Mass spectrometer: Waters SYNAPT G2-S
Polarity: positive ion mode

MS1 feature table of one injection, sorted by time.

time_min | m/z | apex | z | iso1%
0.66 | 195.076 | 3.1e3 | - | -
0.66 | 269.053 | 2.6e3 | - | -
0.66 | 125.071 | 2.4e3 | - | -
0.66 | 214.071 | 2.4e3 | - | -
0.66 | 256.093 | 2.4e3 | - | -
0.66 | 258.097 | 2.3e3 | - | -
0.66 | 139.098 | 2.1e3 | - | -
0.66 | 253.080 | 2.0e3 | - | -
0.66 | 1029.291 | 1.9e3 | - | -
0.66 | 273.156 | 1.5e3 | - | -
0.66 | 276.108 | 1.5e3 | - | -
0.66 | 301.041 | 1.2e3 | - | -
0.66 | 194.047 | 7.3e2 | - | -
0.66 | 244.093 | 6.4e2 | - | -
0.66 | 228.048 | 5.6e2 | - | -
0.68 | 154.098 | 4.3e3 | - | -
0.68 | 215.139 | 3.3e3 | - | -
0.68 | 409.074 | 2.3e3 | 1 | 32
0.68 | 513.122 | 1.8e3 | - | -
0.68 | 314.085 | 1.8e3 | - | -
0.68 | 238.072 | 1.7e3 | - | -
0.68 | 413.105 | 1.6e3 | - | -
0.68 | 286.092 | 1.2e3 | - | -
0.68 | 393.100 | 1.2e3 | - | -
0.68 | 190.108 | 1.1e3 | - | -
0.68 | 241.081 | 1.0e3 | - | -
0.68 | 302.135 | 1.0e3 | - | -
0.68 | 185.128 | 9.4e2 | - | -
0.68 | 379.120 | 6.2e2 | - | -
0.68 | 289.139 | 4.4e2 | - | -
0.68 | 347.156 | 3.4e2 | - | -
0.69 | 200.103 | 8.0e3 | - | -
0.69 | 269.124 | 6.9e3 | 1 | 17
0.69 | 258.108 | 6.8e3 | - | -
0.69 | 155.045 | 5.1e3 | - | -
0.69 | 157.097 | 4.4e3 | - | -
0.69 | 189.123 | 4.3e3 | - | -
0.69 | 269.074 | 3.1e3 | - | -
0.69 | 111.056 | 2.4e3 | - | -
0.69 | 175.119 | 2.3e3 | - | -
0.69 | 129.066 | 2.3e3 | - | -
0.69 | 241.130 | 2.3e3 | - | -
0.69 | 185.092 | 2.3e3 | - | -
0.69 | 305.134 | 2.2e3 | - | -
0.69 | 156.077 | 1.8e3 | - | -
0.69 | 227.139 | 1.7e3 | - | -
0.69 | 115.087 | 1.7e3 | - | -
0.69 | 196.109 | 1.4e3 | - | -
0.69 | 241.032 | 1.1e3 | - | -
0.69 | 148.040 | 7.7e2 | - | -
0.71 | 330.118 | 7.5e3 | - | -
0.71 | 142.086 | 6.2e3 | - | -
0.71 | 145.050 | 6.1e3 | - | -
0.71 | 331.161 | 5.8e3 | - | -
0.71 | 168.065 | 5.6e3 | - | -
0.71 | 351.158 | 5.3e3 | - | -
0.71 | 172.097 | 4.0e3 | - | -
0.71 | 332.135 | 3.9e3 | - | -
0.71 | 302.087 | 3.9e3 | - | -
0.71 | 112.051 | 3.9e3 | - | -
0.71 | 223.108 | 3.4e3 | - | -
0.71 | 137.046 | 3.4e3 | - | -
0.71 | 154.086 | 3.3e3 | - | -
0.71 | 203.139 | 3.1e3 | - | -
0.71 | 226.082 | 3.1e3 | - | -
0.71 | 196.072 | 3.0e3 | - | -
0.71 | 156.102 | 2.8e3 | - | -
0.71 | 216.123 | 2.7e3 | - | -
0.71 | 154.050 | 2.6e3 | - | -
0.71 | 152.071 | 2.5e3 | - | -
0.71 | 219.134 | 2.3e3 | - | -
0.71 | 291.104 | 2.1e3 | - | -
0.71 | 280.139 | 2.0e3 | - | -
0.71 | 137.060 | 1.8e3 | - | -
0.71 | 242.114 | 1.7e3 | - | -
0.71 | 275.161 | 1.7e3 | - | -
0.71 | 127.087 | 1.4e3 | - | -
0.71 | 210.088 | 1.4e3 | - | -
0.71 | 307.080 | 1.2e3 | - | -
0.71 | 288.107 | 8.7e2 | - | -
0.71 | 315.156 | 8.6e2 | - | -
0.71 | 300.120 | 8.6e2 | - | -
0.71 | 239.103 | 8.5e2 | - | -
0.71 | 268.128 | 8.5e2 | - | -
0.71 | 224.139 | 7.6e2 | - | -
0.71 | 153.066 | 6.7e2 | - | -
0.71 | 240.086 | 6.2e2 | - | -
0.73 | 290.123 | 6.5e3 | 1 | 20
0.73 | 138.055 | 5.7e3 | - | -
0.73 | 155.082 | 5.4e3 | 1 | 13
0.73 | 424.181 | 4.4e3 | - | -
0.73 | 244.118 | 3.6e3 | - | -
0.73 | 364.063 | 3.4e3 | - | -
0.73 | 186.113 | 2.1e3 | - | -
0.73 | 381.116 | 2.1e3 | - | -
0.73 | 200.092 | 2.0e3 | - | -
0.73 | 272.113 | 2.0e3 | - | -
0.73 | 442.192 | 2.0e3 | - | -
0.73 | 112.087 | 1.8e3 | - | -
0.73 | 375.150 | 1.7e3 | - | -
